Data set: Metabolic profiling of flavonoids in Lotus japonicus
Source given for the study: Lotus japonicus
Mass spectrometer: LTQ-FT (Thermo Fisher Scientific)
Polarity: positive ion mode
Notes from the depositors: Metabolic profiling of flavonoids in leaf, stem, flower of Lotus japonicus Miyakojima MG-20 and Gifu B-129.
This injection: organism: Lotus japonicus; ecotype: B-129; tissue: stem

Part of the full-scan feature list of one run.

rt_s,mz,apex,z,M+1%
3208,676.132,4.0e4,-,-
3208,841.381,3.3e4,-,-
3208,810.392,2.7e4,1,41
3208,816.966,2.3e4,-,-
3210,308.003,1.2e5,-,-
3210,821.000,5.1e4,-,-
3211,380.037,2.2e4,-,-
3215,533.277,5.1e4,-,-
3215,811.925,5.1e4,-,-
3215,311.996,3.5e4,-,-
3215,304.643,2.2e4,-,-
3217,609.266,2.6e4,-,-
3218,1101.706,8.1e4,-,-
3225,531.279,1.2e5,-,-
3225,378.037,8.2e4,1,15
3225,811.926,5.1e4,-,-
3225,484.981,3.9e4,-,-
3225,311.997,3.3e4,-,-
3225,841.885,3.0e4,-,-
3225,480.978,2.4e4,-,-
3229,484.987,3.2e4,-,-
3229,540.618,2.8e4,-,-
3238,820.997,5.3e4,-,-
3240,817.996,1.1e5,-,-
3240,674.137,8.9e4,-,-
3240,376.041,7.9e4,-,-
3240,609.270,3.6e4,-,-
3240,841.385,3.5e4,-,-
3240,304.644,2.2e4,-,-
3241,310.001,9.8e4,-,-
3241,484.988,3.2e4,-,-
3241,532.290,2.2e4,-,-
3244,304.643,2.4e4,-,-
3245,672.137,5.9e4,-,-
3246,532.282,3.3e4,-,-
3253,841.379,3.3e4,-,-
3253,924.919,2.3e4,1,37
3254,812.994,1.4e5,1,32
3254,816.964,2.7e4,-,-
3254,611.290,3.7e4,-,-
3254,609.270,3.5e4,-,-
3256,309.999,1.1e5,-,-
3256,378.037,8.1e4,-,-
3256,311.996,3.7e4,-,-
3256,483.995,2.2e4,-,-
3256,1103.710,2.1e4,-,-
3258,820.995,5.2e4,-,-
3261,378.047,6.2e4,-,-
3263,304.643,2.1e4,-,-
3266,611.295,3.4e4,-,-
3266,304.645,2.3e4,-,-
3267,309.998,5.5e4,-,-
3267,609.267,3.1e4,1,31
3267,814.964,2.5e4,-,-
3268,810.892,2.6e4,-,-
3270,308.002,1.3e5,-,-
3270,310.000,1.2e5,1,12
3270,531.282,1.1e5,-,-
3270,376.041,8.7e4,1,14
3270,1101.721,5.8e4,1,63
3270,481.992,5.7e4,-,-
3270,676.139,3.7e4,1,20
3270,841.892,2.5e4,2,93
3270,304.644,2.3e4,2,35
3271,813.001,1.4e5,1,25
3272,675.144,2.1e4,-,-
3273,480.978,2.4e4,1,17
3274,819.991,6.0e4,-,-
3274,672.137,5.8e4,-,-
3274,481.990,5.6e4,-,-
3274,842.382,2.3e4,1,20
3275,304.643,2.4e4,-,-
3275,810.395,2.1e4,-,-
3280,378.038,8.7e4,-,-
3280,484.985,3.3e4,-,-
3280,540.618,2.6e4,3,70
3282,841.395,2.9e4,-,-
3282,816.975,2.4e4,1,36
3284,672.143,5.6e4,-,-
3285,1101.707,1.0e5,-,-
3286,820.984,6.1e4,-,-
3286,675.137,2.2e4,-,-
3290,816.961,2.9e4,-,-
3291,810.392,2.9e4,2,86
3295,924.920,2.4e4,-,-
3297,308.002,1.0e5,-,-
3297,378.037,6.1e4,-,-
3297,609.269,3.3e4,1,37
3298,311.997,3.4e4,-,-
3300,310.000,1.1e5,-,-
3300,484.989,2.7e4,-,-
3300,480.978,2.1e4,-,-
3301,814.965,2.6e4,-,-
3303,1101.701,1.2e5,1,52
3303,1123.680,2.5e4,-,-
3306,309.999,6.2e4,-,-
3310,1103.708,2.6e4,-,-
3310,1163.624,2.3e4,-,-
3310,922.921,2.3e4,-,-
3312,308.003,1.2e5,-,-
3312,816.004,1.1e5,-,-
3312,818.001,1.0e5,-,-
3312,531.281,1.0e5,-,-
3312,674.140,7.5e4,-,-
3312,1101.718,6.2e4,-,-
3312,819.999,5.4e4,-,-
3312,672.142,5.3e4,-,-
3312,811.931,4.6e4,1,8
3312,611.295,3.4e4,-,-
3313,481.990,5.8e4,-,-
3313,304.643,2.4e4,2,31
3313,380.035,2.3e4,-,-
3315,672.137,5.8e4,-,-
3317,812.995,1.3e5,1,30
3317,611.290,3.4e4,-,-
3318,531.278,1.1e5,1,28
3318,674.134,7.9e4,-,-
3318,378.037,6.1e4,-,-
3318,811.924,4.2e4,-,-
3318,609.270,3.3e4,1,33
3318,810.896,2.4e4,-,-
3319,676.131,4.0e4,-,-
3321,675.137,2.3e4,-,-
3321,1123.688,2.2e4,1,70
3322,819.989,5.4e4,-,-
3325,821.005,4.6e4,-,-
3326,532.283,3.0e4,-,-
3327,308.004,1.3e5,1,5
3327,812.999,1.2e5,-,-
3327,311.996,3.7e4,-,-
3332,309.999,1.1e5,-,-
3332,376.040,7.1e4,-,-
3332,841.382,3.7e4,-,-
3332,609.270,3.5e4,-,-
3335,820.980,5.2e4,-,-
3335,816.965,2.7e4,-,-
3335,814.967,2.7e4,-,-
3336,819.999,6.0e4,-,-
3337,812.992,1.0e5,-,-
3338,810.393,2.8e4,-,-
3340,376.042,7.7e4,-,-
3343,376.040,8.0e4,-,-
3343,1101.707,7.6e4,-,-
3343,814.001,4.2e4,-,-
3343,924.919,2.2e4,-,-
3344,676.133,4.4e4,-,-
3345,672.144,5.8e4,-,-
3345,311.997,3.8e4,-,-
3346,309.999,1.0e5,-,-
3347,1102.708,5.0e4,-,-
3349,532.282,3.1e4,-,-
3350,820.999,5.0e4,-,-
3350,533.281,4.8e4,-,-
3350,480.979,2.4e4,-,-
3352,609.271,3.4e4,-,-
3353,376.039,4.1e4,-,-
3353,816.961,2.6e4,-,-
3354,810.894,2.2e4,-,-
3355,841.379,3.0e4,1,84
3356,308.002,1.2e5,-,-
3356,672.137,5.5e4,-,-
3356,483.988,2.8e4,-,-
3357,674.135,8.2e4,-,-
3360,376.041,8.3e4,-,-
3360,841.385,3.5e4,-,-
3362,531.280,1.0e5,-,-
3363,308.003,1.3e5,-,-
3363,310.000,1.3e5,-,-
3363,481.991,5.7e4,-,-
3363,311.997,4.2e4,-,-
3363,479.993,4.1e4,-,-
3363,675.141,2.3e4,-,-
3365,532.284,2.9e4,-,-
3366,674.139,8.5e4,-,-
3369,533.278,4.8e4,-,-
3369,484.982,3.5e4,-,-
3370,376.040,8.1e4,1,15
3370,820.989,6.5e4,-,-
3370,819.994,6.0e4,-,-
3370,672.141,6.0e4,-,-
3370,814.005,4.2e4,-,-
3370,676.136,3.8e4,-,-
3370,841.884,2.6e4,2,84
3370,304.643,2.5e4,-,-
3370,380.035,2.4e4,-,-
3371,609.272,3.5e4,-,-
3371,480.978,2.1e4,-,-
3373,308.001,8.4e4,-,-
3373,609.266,3.0e4,-,-
3374,484.988,2.7e4,-,-
3375,812.993,1.3e5,-,-
3377,820.000,6.3e4,-,-
3377,304.644,2.7e4,-,-
3378,816.960,2.5e4,-,-
3380,813.004,1.4e5,-,-
3380,1101.711,7.7e4,-,-
3382,310.000,1.4e5,-,-
3382,311.997,4.4e4,-,-
3382,479.997,3.5e4,-,-
3382,611.298,3.4e4,-,-
3382,480.979,2.2e4,-,-
3382,842.398,2.1e4,-,-
3383,304.645,2.3e4,2,33
3384,1101.698,1.1e5,-,-
3384,817.989,9.2e4,-,-
3385,483.992,2.2e4,-,-
3386,378.039,9.4e4,-,-
3386,376.042,8.8e4,-,-
3386,821.000,5.0e4,-,-
3386,533.282,3.7e4,-,-
3386,1101.733,3.4e4,1,59
3386,304.644,2.3e4,2,33
3386,380.037,2.1e4,-,-
3389,1101.700,1.5e5,1,63
3389,813.997,3.5e4,-,-
3389,816.961,2.9e4,-,-
3389,995.460,2.1e4,-,-
3390,609.267,3.4e4,1,33
3390,810.391,2.9e4,2,87
3391,672.137,5.1e4,1,33
3391,676.131,3.9e4,1,42
3391,611.291,3.1e4,-,-
3391,1123.683,2.6e4,-,-
3391,924.916,2.4e4,-,-
3392,812.993,1.4e5,-,-
3392,674.134,7.2e4,-,-
3392,841.880,2.4e4,2,111
3393,531.278,9.7e4,-,-
3393,481.990,4.9e4,-,-
3393,479.992,3.7e4,-,-
3393,484.981,3.2e4,-,-
3393,483.987,2.4e4,-,-
3396,816.967,2.8e4,-,-
3396,532.282,2.5e4,-,-
3396,842.386,2.4e4,-,-
3400,481.999,5.4e4,-,-
3401,310.003,1.0e5,-,-
3401,531.290,9.1e4,-,-
3401,376.046,7.9e4,-,-
3401,816.026,7.7e4,-,-
3401,674.157,5.0e4,-,-
3401,821.018,4.2e4,-,-
3401,540.629,3.8e4,3,77
3401,533.290,3.7e4,-,-
3401,672.159,3.1e4,-,-
3401,312.001,2.8e4,-,-
3403,482.983,1.3e5,1,16
3403,310.000,1.1e5,-,-
3403,378.038,7.7e4,-,-
3404,812.996,1.4e5,-,-
3404,308.002,8.8e4,-,-
3404,609.269,3.3e4,1,37
3409,540.619,2.7e4,3,81
3411,376.041,8.3e4,1,13
3411,820.997,5.1e4,-,-
3411,479.994,3.8e4,-,-
3411,380.035,2.3e4,-,-
3411,480.977,2.1e4,-,-
3413,308.002,1.4e5,-,-
3413,817.997,1.1e5,-,-
3413,531.280,1.0e5,-,-
3413,674.137,7.6e4,-,-
3413,672.140,5.5e4,-,-
3413,311.997,4.4e4,-,-
3413,814.004,4.1e4,-,-
3413,484.983,3.6e4,-,-
3414,819.996,5.8e4,-,-
3418,812.998,1.4e5,-,-
3418,820.987,6.2e4,-,-
3418,819.990,5.2e4,-,-
3418,814.962,2.9e4,-,-
3418,816.964,2.7e4,-,-
3418,675.140,2.4e4,-,-
3418,810.890,2.4e4,-,-
